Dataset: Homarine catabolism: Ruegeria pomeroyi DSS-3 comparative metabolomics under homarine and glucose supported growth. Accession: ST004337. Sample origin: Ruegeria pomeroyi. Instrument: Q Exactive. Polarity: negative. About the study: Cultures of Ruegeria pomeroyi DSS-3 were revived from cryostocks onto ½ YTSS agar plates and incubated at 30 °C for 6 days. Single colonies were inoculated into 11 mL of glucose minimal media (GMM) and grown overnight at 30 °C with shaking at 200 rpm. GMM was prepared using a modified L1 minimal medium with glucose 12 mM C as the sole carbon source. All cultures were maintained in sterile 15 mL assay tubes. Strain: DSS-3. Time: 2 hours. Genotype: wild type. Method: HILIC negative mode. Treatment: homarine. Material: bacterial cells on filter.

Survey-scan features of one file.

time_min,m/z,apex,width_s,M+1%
16.60,174.0666,6.0e4,41,-
16.60,188.0572,5.2e4,17,-
16.60,225.0891,4.8e4,13,-
16.60,159.0304,4.4e4,11,-
16.60,174.0778,4.3e4,19,-
16.60,156.0558,4.3e4,38,-
16.60,183.0670,4.2e4,19,-
16.60,135.0666,3.9e4,38,-
16.60,147.0301,3.8e4,14,-
16.60,146.0544,3.8e4,32,-
16.60,158.0464,3.7e4,19,-
16.62,76.9688,3.7e5,394,-
16.62,144.0557,8.5e4,19,-
16.62,76.9868,4.9e4,17,-
16.62,200.0937,4.1e4,32,-
16.62,473.2825,3.5e4,8,-
16.64,205.0726,4.8e4,48,-
16.67,180.9574,1.7e5,173,-
16.67,166.9565,5.8e4,150,-
16.67,227.2014,3.4e4,24,-
16.70,61.0140,6.2e4,32,-
16.71,82.9597,3.4e4,27,-
16.73,122.0348,2.6e5,24,-
16.73,151.0504,5.0e4,5,-
16.73,191.0933,4.9e4,33,-
16.73,151.0615,4.8e4,19,-
16.73,126.0298,4.6e4,51,-
16.73,137.0459,4.1e4,17,-
16.73,155.0583,4.0e4,5,-
16.73,154.0613,3.5e4,12,-
16.75,206.9519,4.0e4,19,-
16.75,128.0091,3.4e4,32,-
16.78,120.0192,3.9e4,51,-
16.83,80.9156,3.8e4,5,-
16.84,146.0238,4.3e4,29,-
16.84,77.9683,3.8e4,6,-
16.86,103.0388,4.3e4,8,-
16.86,156.9388,3.5e4,28,-
16.89,61.0035,7.7e4,20,-
16.89,122.9664,6.8e4,60,-
16.89,151.0616,3.6e4,6,-
16.90,214.0802,9.9e4,133,-
16.90,61.0046,4.4e4,10,-
16.92,116.9584,3.6e4,7,-
16.94,191.0568,5.4e4,61,-
16.95,196.0622,3.4e4,8,-
16.97,182.9550,3.6e4,21,-
17.00,61.0010,1.8e5,9,-
17.00,61.0270,5.3e4,20,-
17.00,238.8888,3.7e4,7,-
17.00,154.0613,3.5e4,13,-
17.03,61.0168,1.1e5,9,-
17.03,104.0242,3.8e4,15,-
17.03,103.0388,3.5e4,9,-
17.06,112.0141,4.3e4,45,-
17.08,65.0132,2.8e5,23,-
17.08,122.0349,2.5e5,7,-
17.08,107.0239,1.6e5,17,-
17.08,66.0085,1.6e5,9,-
17.08,108.0191,1.3e5,17,-
17.08,90.0085,9.1e4,6,-
17.08,187.0619,8.7e4,14,-
17.08,69.0082,7.5e4,9,-
17.08,67.0289,7.0e4,47,-
17.08,76.9868,5.3e4,14,-
17.08,76.0027,5.0e4,8,-
17.08,188.0572,4.2e4,21,-
17.08,225.0891,3.8e4,18,-
17.08,115.0057,3.6e4,60,-
17.09,193.0724,4.9e4,28,-
17.09,188.9388,4.9e4,43,-
17.09,94.0034,4.9e4,10,-
17.09,160.0620,4.4e4,38,-
17.09,137.0458,3.7e4,12,-
17.13,95.9790,2.2e5,148,-
17.14,132.9833,1.1e5,30,-
17.16,129.0910,8.5e4,163,-
17.16,98.9656,4.0e4,32,-
17.17,82.0286,3.1e5,23,-
17.17,188.9537,6.1e4,20,-
17.17,61.0045,4.3e4,12,-
17.17,242.9042,3.4e4,7,-
17.19,118.0399,2.5e5,5,-
17.19,200.0936,6.2e4,10,-
17.19,184.0622,5.6e4,12,-
17.19,151.0504,5.5e4,10,-
17.19,119.0603,5.0e4,55,-
17.20,140.9646,1.6e5,192,-
17.20,133.9841,3.9e4,88,-
17.24,112.9844,3.3e5,35,-
17.25,206.9520,4.5e4,90,-
17.25,143.9146,3.7e4,7,-
17.25,156.9389,3.6e4,22,-
17.27,61.0359,9.5e4,22,-
17.27,228.9316,4.7e4,100,-
17.27,134.9809,4.2e4,50,-
17.28,61.0269,4.4e4,27,-
17.28,226.8389,4.4e4,76,-
17.28,61.0063,4.3e4,15,-
17.28,181.9581,3.4e4,11,-
